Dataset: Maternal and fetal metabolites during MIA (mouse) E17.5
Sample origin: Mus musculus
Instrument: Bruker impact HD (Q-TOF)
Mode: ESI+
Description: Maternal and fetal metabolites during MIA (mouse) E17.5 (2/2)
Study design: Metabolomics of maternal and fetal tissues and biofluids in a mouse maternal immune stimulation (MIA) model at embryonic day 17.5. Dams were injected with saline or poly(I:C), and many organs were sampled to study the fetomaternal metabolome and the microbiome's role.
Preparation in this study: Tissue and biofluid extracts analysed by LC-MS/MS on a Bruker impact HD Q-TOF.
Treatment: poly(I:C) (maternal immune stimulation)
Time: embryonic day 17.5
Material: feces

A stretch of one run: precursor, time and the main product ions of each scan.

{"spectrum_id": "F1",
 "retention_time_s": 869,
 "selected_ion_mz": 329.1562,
 "data": [[90.9773, 21], [150.0599, 10], [158.9627, 10], [219.0350, 6], [236.8790, 6], [242.1932, 7], [262.8886, 8], [263.8866, 8], [283.1477, 14], [286.9716, 6], [287.3149, 7], [295.1685, 6], [327.2014, 7], [329.1575, 100]]}

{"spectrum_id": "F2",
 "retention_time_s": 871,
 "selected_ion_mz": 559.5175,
 "data": [[175.1491, 3], [203.1272, 3], [216.9272, 2], [221.0776, 3], [280.7271, 2], [294.2742, 6], [338.2283, 3], [367.1091, 3], [394.9814, 2], [457.2712, 4], [543.3835, 2], [557.3754, 2], [557.5479, 2], [559.5184, 100]]}

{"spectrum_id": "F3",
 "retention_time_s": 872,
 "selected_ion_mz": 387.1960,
 "data": [[216.9233, 16], [225.0466, 5], [235.0786, 6], [286.1147, 6], [299.1480, 7], [322.3175, 7], [341.1934, 6], [342.1974, 6], [344.0023, 5], [370.1716, 5], [385.0979, 5], [385.2031, 12], [385.2491, 38], [387.1991, 100]]}

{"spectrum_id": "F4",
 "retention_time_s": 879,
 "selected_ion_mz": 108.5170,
 "data": [[74.9386, 21], [79.9368, 32], [88.0044, 54], [94.0094, 41], [97.0090, 37], [97.9452, 15], [98.0115, 100], [106.0148, 95]]}

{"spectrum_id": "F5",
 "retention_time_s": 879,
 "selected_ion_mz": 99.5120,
 "data": [[78.9987, 8], [88.0036, 32], [88.0605, 4], [97.0084, 100], [98.0057, 25]]}

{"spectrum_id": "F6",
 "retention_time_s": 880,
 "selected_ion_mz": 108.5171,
 "data": [[77.9982, 7], [86.0081, 7], [87.0054, 19], [88.0042, 4], [96.0096, 14], [97.0108, 45], [97.9488, 6], [98.0130, 100], [100.0135, 5], [101.0121, 8], [106.0134, 8]]}

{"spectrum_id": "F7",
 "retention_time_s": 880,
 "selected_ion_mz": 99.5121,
 "data": [[74.9421, 4], [78.9999, 8], [84.9920, 4], [88.0050, 37], [89.0023, 10], [90.0030, 3], [94.0001, 4], [96.0105, 4], [97.0093, 100], [98.0081, 12]]}

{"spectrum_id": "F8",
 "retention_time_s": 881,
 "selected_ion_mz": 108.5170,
 "data": [[77.0020, 7], [77.9977, 6], [87.0035, 90], [88.0054, 5], [95.0115, 11], [96.0096, 53], [97.0172, 5], [97.9523, 3], [98.0137, 100], [105.0173, 7], [106.0162, 23], [106.0373, 8]]}

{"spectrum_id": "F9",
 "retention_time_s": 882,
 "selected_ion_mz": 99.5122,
 "data": [[75.9327, 4], [87.0060, 6], [88.0033, 26], [90.9473, 3], [92.9497, 6], [96.9783, 7], [97.0088, 100], [97.0303, 5], [98.0081, 10]]}

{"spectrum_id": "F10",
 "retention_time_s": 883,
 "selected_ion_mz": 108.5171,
 "data": [[77.9979, 17], [86.0062, 6], [87.0032, 100], [87.1113, 7], [96.0088, 58], [97.0085, 5], [98.0137, 39], [99.0136, 7], [100.0101, 6], [100.0256, 5], [100.8977, 8], [105.0126, 19], [106.0124, 5], [106.9963, 6]]}

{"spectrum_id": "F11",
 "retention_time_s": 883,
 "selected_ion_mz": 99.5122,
 "data": [[74.9386, 7], [75.9428, 4], [78.9977, 5], [79.0187, 5], [87.0039, 8], [87.0829, 4], [88.0039, 37], [88.0247, 5], [89.9004, 4], [90.9457, 4], [93.0009, 5], [96.0106, 13], [97.0087, 100], [98.0075, 9]]}

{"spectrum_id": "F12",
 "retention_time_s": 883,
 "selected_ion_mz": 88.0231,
 "data": [[76.9992, 49], [86.0062, 29], [86.5057, 100]]}

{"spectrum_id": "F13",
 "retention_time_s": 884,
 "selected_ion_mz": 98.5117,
 "data": [[77.9975, 7], [86.0064, 6], [87.0040, 100], [88.0050, 7], [88.0258, 14], [90.9482, 4], [96.0100, 69], [97.0100, 74]]}

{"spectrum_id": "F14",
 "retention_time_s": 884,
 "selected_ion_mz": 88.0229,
 "data": [[77.9958, 100], [86.0066, 91]]}

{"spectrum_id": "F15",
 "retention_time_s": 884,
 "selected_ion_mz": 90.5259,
 "data": [[77.9986, 11], [79.0167, 30], [86.0168, 7], [86.8621, 5], [86.8880, 6], [87.0037, 100], [87.1163, 5], [88.0036, 6], [88.0238, 87], [88.0896, 5], [89.0033, 8]]}

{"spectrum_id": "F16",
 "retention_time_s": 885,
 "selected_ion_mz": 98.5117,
 "data": [[77.9984, 7], [79.0001, 5], [82.9968, 5], [87.0045, 100], [87.0351, 3], [88.0143, 10], [89.0011, 6], [89.0192, 6], [95.0066, 10], [96.0088, 96], [97.0087, 50]]}

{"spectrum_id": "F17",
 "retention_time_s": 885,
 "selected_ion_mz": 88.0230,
 "data": [[76.5156, 20], [77.9951, 51], [86.1877, 64], [86.5056, 100]]}

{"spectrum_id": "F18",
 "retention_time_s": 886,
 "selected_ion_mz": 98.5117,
 "data": [[76.9961, 4], [77.9997, 9], [80.9030, 5], [86.0046, 4], [87.0039, 52], [90.9452, 7], [95.0108, 9], [96.0095, 100], [97.0093, 32]]}

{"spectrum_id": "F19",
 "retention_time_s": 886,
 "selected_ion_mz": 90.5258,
 "data": [[78.0002, 14], [79.0187, 13], [79.0775, 5], [87.0042, 100], [88.0039, 23], [88.0217, 34], [88.9292, 3], [89.0117, 4]]}

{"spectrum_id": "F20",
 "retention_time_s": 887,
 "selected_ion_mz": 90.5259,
 "data": [[77.9981, 5], [79.0196, 7], [87.0036, 100], [88.0210, 15]]}

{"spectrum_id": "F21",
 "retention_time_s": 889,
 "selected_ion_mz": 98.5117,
 "data": [[77.9987, 8], [86.0062, 6], [87.0041, 91], [88.0032, 3], [95.0084, 3], [95.9887, 5], [96.0090, 100], [97.0108, 7]]}

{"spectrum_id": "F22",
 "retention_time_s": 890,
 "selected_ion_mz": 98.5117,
 "data": [[77.9977, 8], [86.0061, 3], [87.0038, 100], [90.9492, 6], [95.0126, 6], [96.0089, 97], [97.0087, 4]]}

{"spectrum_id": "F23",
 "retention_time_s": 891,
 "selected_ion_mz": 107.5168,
 "data": [[80.9970, 10], [86.0064, 100], [87.0037, 24], [94.9825, 14], [95.0125, 53], [96.0106, 19], [97.0118, 6], [98.0165, 13], [104.0167, 14]]}

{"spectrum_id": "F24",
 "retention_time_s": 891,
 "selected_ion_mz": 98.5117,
 "data": [[77.9970, 3], [86.0069, 7], [87.0033, 73], [90.9457, 9], [95.0095, 5], [96.0091, 100], [97.0108, 6]]}

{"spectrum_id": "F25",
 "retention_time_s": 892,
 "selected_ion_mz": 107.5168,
 "data": [[77.0015, 17], [86.0058, 81], [86.9664, 17], [87.0024, 71], [88.9539, 16], [95.0113, 100], [96.0101, 91], [97.9258, 9], [97.9497, 15], [97.9890, 17], [98.0150, 30], [104.0151, 15]]}

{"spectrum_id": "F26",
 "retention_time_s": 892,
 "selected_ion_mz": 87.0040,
 "data": [[77.0026, 100], [83.0007, 90]]}

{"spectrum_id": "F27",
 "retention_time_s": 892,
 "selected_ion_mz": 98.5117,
 "data": [[77.9981, 5], [86.0045, 4], [87.0036, 80], [90.9476, 12], [95.0121, 5], [96.0091, 100]]}

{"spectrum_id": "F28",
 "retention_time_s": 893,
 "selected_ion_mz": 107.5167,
 "data": [[86.0068, 100], [87.0026, 64], [88.0277, 11], [88.9521, 12], [89.9506, 6], [91.9559, 12], [93.0182, 10], [95.0116, 42], [95.9986, 7], [96.0065, 9], [97.9521, 9], [98.0137, 23], [99.0166, 13], [104.0152, 12]]}

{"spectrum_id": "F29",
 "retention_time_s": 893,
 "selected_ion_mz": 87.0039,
 "data": [[86.0083, 79], [86.0373, 31], [86.1007, 24], [87.0039, 100]]}

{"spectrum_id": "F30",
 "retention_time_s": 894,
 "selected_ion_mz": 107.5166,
 "data": [[77.0008, 11], [79.0223, 8], [85.9377, 8], [86.0059, 54], [86.0373, 12], [87.0045, 41], [87.1138, 10], [95.0115, 100], [96.0098, 20], [97.9504, 15], [98.0134, 15], [99.0015, 5], [103.0304, 10]]}

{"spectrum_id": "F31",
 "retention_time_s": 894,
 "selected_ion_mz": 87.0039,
 "data": [[85.0069, 29], [87.0026, 100]]}

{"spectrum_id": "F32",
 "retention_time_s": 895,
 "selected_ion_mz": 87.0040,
 "data": [[84.0163, 26], [87.0036, 100]]}

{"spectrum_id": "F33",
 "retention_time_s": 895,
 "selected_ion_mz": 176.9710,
 "data": [[113.9580, 17], [114.9667, 27], [115.9790, 14], [126.0162, 15], [128.9480, 14], [138.9849, 15], [146.9542, 17], [151.9422, 13], [158.9611, 25], [162.9816, 16], [163.9340, 13], [163.9824, 28], [172.9728, 12], [176.9722, 100]]}

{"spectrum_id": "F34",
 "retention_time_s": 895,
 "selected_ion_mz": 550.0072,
 "data": [[113.9630, 5], [115.9594, 23], [133.9690, 17], [151.9793, 8], [247.9318, 6], [321.9299, 3], [525.9942, 7], [526.4962, 6], [526.9921, 100], [527.4949, 35], [527.9940, 6], [538.4979, 9]]}

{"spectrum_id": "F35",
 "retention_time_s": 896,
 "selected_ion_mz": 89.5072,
 "data": [[77.9993, 6], [86.0074, 6], [87.0040, 100]]}

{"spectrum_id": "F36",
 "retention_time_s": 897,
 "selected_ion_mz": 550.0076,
 "data": [[115.9617, 7], [116.9640, 6], [133.9711, 8], [202.9713, 5], [453.9782, 6], [525.9922, 9], [526.8571, 6], [526.9924, 100], [527.4949, 15], [537.5003, 16], [538.4996, 90], [539.0026, 47], [539.5008, 20], [540.4770, 7]]}

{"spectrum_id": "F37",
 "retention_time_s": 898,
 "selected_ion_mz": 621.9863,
 "data": [[186.9671, 33], [206.9669, 47], [245.9386, 34], [247.9365, 26], [269.9339, 47], [270.9209, 30], [285.9482, 41], [287.9596, 40], [289.9359, 41], [373.9606, 27], [393.9721, 100], [413.9782, 47], [455.9949, 27], [478.0003, 36]]}

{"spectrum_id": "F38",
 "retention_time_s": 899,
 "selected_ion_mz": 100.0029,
 "data": [[77.9990, 5], [87.0040, 100], [90.9479, 13], [96.0088, 54], [97.0085, 6], [98.0053, 5]]}
